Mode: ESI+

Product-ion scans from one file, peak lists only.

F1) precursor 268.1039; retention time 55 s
m/z 136.062 intensiteit 100; m/z 268.104 intensiteit 26

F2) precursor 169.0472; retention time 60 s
m/z 169.047 intensiteit 100; m/z 129.055 intensiteit 84; m/z 130.058 intensiteit 6

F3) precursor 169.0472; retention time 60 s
m/z 169.097 intensiteit 100

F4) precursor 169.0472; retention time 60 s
m/z 151.087 intensiteit 100

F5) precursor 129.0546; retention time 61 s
m/z 129.055 intensiteit 100

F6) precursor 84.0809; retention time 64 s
m/z 84.081 intensiteit 100

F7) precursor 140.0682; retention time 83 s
m/z 140.068 intensiteit 100

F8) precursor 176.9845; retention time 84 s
m/z 176.983 intensiteit 100; m/z 148.990 intensiteit 85

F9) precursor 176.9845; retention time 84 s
m/z 176.983 intensiteit 100

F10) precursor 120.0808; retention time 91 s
m/z 120.081 intensiteit 100; m/z 103.054 intensiteit 36

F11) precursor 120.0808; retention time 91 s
m/z 120.081 intensiteit 100; m/z 103.054 intensiteit 36

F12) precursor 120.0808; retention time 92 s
m/z 120.081 intensiteit 100; m/z 103.054 intensiteit 36

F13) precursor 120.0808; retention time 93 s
m/z 120.081 intensiteit 100; m/z 118.086 intensiteit 3

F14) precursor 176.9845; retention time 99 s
m/z 176.982 intensiteit 100; m/z 148.990 intensiteit 93

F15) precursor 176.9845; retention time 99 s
m/z 176.982 intensiteit 100

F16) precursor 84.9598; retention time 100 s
m/z 84.960 intensiteit 100; m/z 81.070 intensiteit 4

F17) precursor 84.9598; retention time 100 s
m/z 84.960 intensiteit 100; m/z 71.952 intensiteit 73; m/z 56.965 intensiteit 46

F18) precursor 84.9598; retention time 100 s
m/z 84.960 intensiteit 100; m/z 71.952 intensiteit 73; m/z 56.965 intensiteit 44

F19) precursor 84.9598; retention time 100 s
m/z 84.960 intensiteit 100; m/z 71.952 intensiteit 71; m/z 56.965 intensiteit 45

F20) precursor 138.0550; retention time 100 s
m/z 138.055 intensiteit 100; m/z 94.065 intensiteit 37

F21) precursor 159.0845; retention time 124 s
m/z 158.081 intensiteit 100; m/z 159.084 intensiteit 8

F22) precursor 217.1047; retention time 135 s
m/z 217.105 intensiteit 100; m/z 188.071 intensiteit 60; m/z 205.097 intensiteit 47; m/z 189.074 intensiteit 7; m/z 206.100 intensiteit 5

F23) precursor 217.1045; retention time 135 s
m/z 217.104 intensiteit 100

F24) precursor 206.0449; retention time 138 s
m/z 206.045 intensiteit 100; m/z 178.050 intensiteit 65

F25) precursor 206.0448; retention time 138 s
m/z 206.045 intensiteit 100; m/z 178.050 intensiteit 63

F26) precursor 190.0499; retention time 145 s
m/z 190.050 intensiteit 100; m/z 162.055 intensiteit 95

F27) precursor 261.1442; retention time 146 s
m/z 261.144 intensiteit 100

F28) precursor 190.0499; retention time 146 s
m/z 190.050 intensiteit 100; m/z 162.055 intensiteit 94

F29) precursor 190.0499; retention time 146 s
m/z 190.050 intensiteit 100; m/z 162.055 intensiteit 82

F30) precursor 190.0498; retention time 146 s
m/z 190.050 intensiteit 100; m/z 162.055 intensiteit 93
